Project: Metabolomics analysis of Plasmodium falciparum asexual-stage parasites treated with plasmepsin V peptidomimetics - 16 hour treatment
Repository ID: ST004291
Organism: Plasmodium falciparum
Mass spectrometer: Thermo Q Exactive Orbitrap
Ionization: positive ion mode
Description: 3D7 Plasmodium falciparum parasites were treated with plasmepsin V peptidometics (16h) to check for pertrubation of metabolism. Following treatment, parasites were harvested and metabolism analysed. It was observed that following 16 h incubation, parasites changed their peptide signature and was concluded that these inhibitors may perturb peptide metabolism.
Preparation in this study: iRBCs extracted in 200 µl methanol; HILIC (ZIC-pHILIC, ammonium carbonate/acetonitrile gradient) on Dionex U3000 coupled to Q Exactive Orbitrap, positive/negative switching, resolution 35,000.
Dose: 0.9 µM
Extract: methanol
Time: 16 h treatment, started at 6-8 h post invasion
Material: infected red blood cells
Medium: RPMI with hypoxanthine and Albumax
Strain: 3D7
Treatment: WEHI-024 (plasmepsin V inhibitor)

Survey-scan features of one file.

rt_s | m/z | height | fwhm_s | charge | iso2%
293 | 802.569 | 5.1e4 | 7 | - | -
294 | 486.837 | 1.1e5 | 27 | - | -
294 | 794.566 | 7.3e4 | 5 | - | -
294 | 906.777 | 6.6e4 | 7 | - | -
294 | 791.546 | 6.5e4 | 8 | - | -
294 | 823.560 | 4.8e4 | 9 | - | -
295 | 796.585 | 8.5e4 | 8 | - | -
295 | 705.837 | 8.3e4 | 15 | - | -
295 | 87.176 | 7.6e4 | 9 | - | -
295 | 146.081 | 6.6e4 | 4 | - | -
295 | 676.658 | 6.4e4 | 15 | - | -
295 | 690.503 | 5.0e4 | 6 | - | -
296 | 212.033 | 6.3e4 | 31 | - | -
296 | 676.546 | 5.9e4 | 10 | - | -
296 | 240.086 | 4.7e4 | 6 | - | -
296 | 636.555 | 4.5e4 | 18 | - | -
297 | 118.086 | 2.0e5 | 63 | - | -
297 | 796.619 | 7.0e4 | 16 | - | -
297 | 762.508 | 6.5e4 | 20 | - | -
297 | 222.112 | 5.9e4 | 17 | - | -
297 | 793.554 | 5.0e4 | 19 | - | -
298 | 398.885 | 6.6e4 | 25 | - | -
298 | 172.116 | 4.8e4 | 10 | - | -
299 | 746.558 | 2.9e5 | 37 | - | -
299 | 789.819 | 8.8e4 | 7 | - | -
299 | 472.356 | 5.8e4 | 8 | - | -
299 | 773.649 | 5.5e4 | 3 | - | -
299 | 87.511 | 5.2e4 | 13 | - | -
300 | 638.570 | 7.3e4 | 23 | - | -
300 | 601.847 | 6.1e4 | 14 | - | -
300 | 828.699 | 5.6e4 | 20 | - | -
300 | 128.938 | 5.5e4 | 7 | - | -
301 | 668.596 | 6.5e4 | 7 | - | -
301 | 613.559 | 4.3e4 | 25 | - | -
302 | 208.058 | 4.2e4 | 12 | - | -
303 | 130.966 | 6.7e4 | 8 | - | -
303 | 152.128 | 5.2e4 | 24 | - | -
303 | 167.089 | 4.6e4 | 14 | - | -
303 | 246.170 | 4.2e4 | 27 | - | -
303 | 506.874 | 4.0e4 | 9 | - | -
304 | 694.846 | 2.5e5 | 176 | - | -
304 | 87.176 | 5.3e4 | 5 | - | -
304 | 87.518 | 5.0e4 | 15 | - | -
304 | 155.081 | 4.9e4 | 6 | - | -
304 | 623.615 | 4.4e4 | 9 | - | -
304 | 772.626 | 4.3e4 | 7 | - | -
305 | 727.819 | 6.8e4 | 9 | - | -
305 | 791.558 | 4.5e4 | 9 | - | -
305 | 157.084 | 4.4e4 | 9 | - | -
305 | 341.885 | 4.2e4 | 22 | - | -
305 | 937.775 | 3.8e4 | 18 | - | -
306 | 151.096 | 2.7e5 | 85 | - | -
306 | 208.938 | 8.9e4 | 110 | - | -
306 | 214.099 | 3.6e4 | 36 | - | -
306 | 145.097 | 3.5e4 | 22 | - | -
307 | 256.059 | 6.9e4 | 35 | - | -
307 | 128.963 | 5.9e4 | 12 | - | -
307 | 559.857 | 5.3e4 | 8 | - | -
307 | 517.865 | 3.6e4 | 13 | - | -
308 | 168.123 | 1.3e5 | 33 | - | -
308 | 749.627 | 3.6e4 | 25 | - | -
308 | 142.086 | 3.5e4 | 12 | - | -
309 | 404.388 | 1.6e5 | 7 | - | -
309 | 370.355 | 1.3e5 | 12 | - | -
309 | 789.818 | 8.2e4 | 7 | - | -
309 | 224.128 | 8.0e4 | 33 | - | -
309 | 236.180 | 6.8e4 | 9 | - | -
309 | 86.952 | 6.0e4 | 20 | - | -
309 | 90.744 | 5.8e4 | 4 | - | -
309 | 425.340 | 4.3e4 | 12 | - | -
309 | 230.140 | 4.3e4 | 7 | - | -
309 | 90.066 | 3.7e4 | 8 | - | -
310 | 274.934 | 2.7e5 | 146 | - | -
310 | 442.900 | 1.9e5 | 139 | - | -
310 | 163.123 | 1.5e5 | 17 | - | -
310 | 235.921 | 6.9e4 | 35 | - | -
310 | 146.096 | 4.2e4 | 8 | - | -
310 | 193.095 | 3.5e4 | 12 | - | -
311 | 413.860 | 1.1e5 | 9 | - | -
311 | 106.971 | 7.5e4 | 77 | - | -
311 | 823.561 | 4.6e4 | 9 | - | -
312 | 698.791 | 6.6e4 | 4 | - | -
312 | 298.096 | 5.1e4 | 6 | - | -
313 | 744.543 | 1.5e5 | 27 | - | -
313 | 486.831 | 1.0e5 | 8 | - | -
313 | 100.112 | 7.1e4 | 7 | - | -
313 | 530.828 | 6.3e4 | 144 | - | -
313 | 87.735 | 4.7e4 | 6 | - | -
313 | 170.950 | 4.3e4 | 10 | - | -
314 | 471.352 | 1.5e5 | 53 | - | -
314 | 508.846 | 1.1e5 | 173 | - | -
314 | 781.597 | 9.2e4 | 22 | - | -
314 | 173.078 | 8.9e4 | 33 | - | -
314 | 90.745 | 6.2e4 | 88 | - | -
315 | 552.810 | 1.4e5 | 173 | - | -
315 | 87.400 | 7.2e4 | 9 | - | -
315 | 830.715 | 7.0e4 | 84 | - | -
315 | 146.060 | 5.2e4 | 16 | - | -
315 | 275.913 | 5.1e4 | 9 | - | -
315 | 466.843 | 4.0e4 | 9 | - | -
315 | 782.770 | 3.9e4 | 9 | - | -
316 | 130.086 | 4.1e4 | 8 | - | -
316 | 381.903 | 4.1e4 | 14 | - | -
317 | 528.854 | 4.0e4 | 6 | - | -
318 | 570.846 | 1.8e5 | 173 | - | -
319 | 185.042 | 4.3e4 | 7 | - | -
319 | 762.506 | 4.1e4 | 14 | - | -
319 | 315.300 | 4.0e4 | 8 | - | -
319 | 128.962 | 5.7e4 | 15 | - | -
319 | 539.847 | 4.4e4 | 7 | - | -
319 | 528.889 | 3.3e4 | 42 | - | -
320 | 738.811 | 1.1e5 | 165 | - | -
320 | 592.832 | 7.2e4 | 32 | - | -
320 | 549.868 | 3.7e4 | 20 | - | -
320 | 791.555 | 3.5e4 | 11 | - | -
321 | 358.892 | 1.7e5 | 167 | - | -
321 | 128.971 | 8.6e4 | 4 | - | -
321 | 128.934 | 7.5e4 | 5 | - | -
322 | 527.886 | 5.8e4 | 29 | - | -
322 | 948.764 | 3.5e4 | 8 | - | -
323 | 878.811 | 4.7e4 | 17 | - | -
323 | 88.075 | 3.9e4 | 25 | - | -
324 | 87.624 | 5.6e4 | 4 | - | -
324 | 674.642 | 3.8e4 | 13 | - | -
324 | 611.867 | 3.6e4 | 16 | - | -
325 | 424.863 | 2.2e5 | 175 | - | -
326 | 601.847 | 7.5e4 | 8 | - | -
326 | 727.820 | 6.5e4 | 5 | - | -
326 | 794.561 | 4.0e4 | 11 | - | -
327 | 169.949 | 3.8e4 | 8 | - | -
327 | 1158.719 | 3.5e4 | 11 | - | -
328 | 130.958 | 5.5e4 | 103 | - | -
328 | 1262.710 | 3.9e4 | 7 | - | -
329 | 123.055 | 5.0e4 | 18 | - | -
329 | 319.903 | 4.9e4 | 20 | - | -
329 | 668.594 | 4.1e4 | 7 | - | -
329 | 220.118 | 4.1e4 | 22 | - | -
329 | 539.848 | 3.7e4 | 5 | - | -
330 | 748.621 | 8.7e4 | 24 | - | -
330 | 87.624 | 4.7e4 | 5 | - | -
330 | 177.091 | 4.7e4 | 16 | - | -
330 | 879.818 | 3.8e4 | 10 | - | -
330 | 791.547 | 3.7e4 | 15 | - | -
331 | 87.518 | 4.6e4 | 10 | - | -
331 | 592.799 | 4.3e4 | 7 | - | -
331 | 843.301 | 4.1e4 | 10 | - | -
331 | 276.914 | 3.3e4 | 12 | - | -
333 | 393.864 | 4.2e4 | 13 | - | -
333 | 902.814 | 3.9e4 | 19 | - | -
334 | 161.096 | 1.0e5 | 131 | - | -
334 | 727.819 | 7.2e4 | 13 | - | -
334 | 87.624 | 5.0e4 | 8 | - | -
334 | 284.222 | 4.9e4 | 123 | - | -
335 | 171.149 | 1.1e5 | 171 | - | -
335 | 128.963 | 5.4e4 | 19 | - | -
335 | 517.865 | 3.9e4 | 7 | - | -
336 | 486.866 | 2.4e5 | 174 | - | -
336 | 676.809 | 8.2e4 | 146 | - | -
336 | 1021.756 | 5.6e4 | 25 | - | -
336 | 112.087 | 4.7e4 | 81 | - | -
336 | 1041.766 | 3.5e4 | 11 | - | -
338 | 900.799 | 4.1e4 | 15 | - | -
338 | 87.400 | 3.6e4 | 16 | - | -
338 | 885.293 | 3.3e4 | 10 | - | -
339 | 250.188 | 5.5e4 | 14 | - | -
339 | 128.962 | 5.1e4 | 15 | - | -
341 | 672.623 | 4.9e4 | 26 | - | -
341 | 559.856 | 6.1e4 | 24 | - | -
341 | 762.503 | 4.1e4 | 15 | - | -
341 | 877.802 | 3.7e4 | 13 | - | -
342 | 87.624 | 4.7e4 | 10 | - | -
342 | 773.647 | 3.3e4 | 14 | - | -
343 | 778.828 | 1.9e5 | 173 | - | -
344 | 717.831 | 4.7e4 | 6 | - | -
344 | 497.856 | 3.3e4 | 11 | - | -
345 | 146.060 | 5.2e4 | 11 | - | -
345 | 1063.749 | 4.9e4 | 12 | - | -
345 | 499.828 | 3.3e4 | 8 | - | -
346 | 621.855 | 1.1e5 | 39 | - | -
346 | 404.388 | 7.5e4 | 13 | - | -
346 | 850.782 | 5.0e4 | 45 | - | -
346 | 781.596 | 4.5e4 | 24 | - | -
348 | 319.903 | 3.7e4 | 13 | - | -
349 | 128.970 | 4.6e4 | 7 | - | -
350 | 87.624 | 3.8e4 | 18 | - | -
351 | 876.798 | 5.9e4 | 52 | - | -
351 | 128.936 | 4.9e4 | 27 | - | -
353 | 1147.731 | 3.7e4 | 5 | - | -
355 | 128.962 | 4.8e4 | 32 | - | -
355 | 858.648 | 3.6e4 | 9 | - | -
356 | 399.348 | 5.4e4 | 9 | - | -
357 | 250.118 | 9.6e4 | 162 | - | -
357 | 87.518 | 4.2e4 | 6 | - | -
357 | 158.154 | 3.3e4 | 6 | - | -
358 | 592.832 | 6.1e4 | 54 | - | -
358 | 185.128 | 6.0e4 | 54 | - | -
359 | 614.809 | 6.2e4 | 107 | - | -
359 | 790.683 | 3.9e4 | 37 | - | -
359 | 616.177 | 3.8e4 | 31 | - | -
360 | 857.646 | 6.3e4 | 87 | - | -
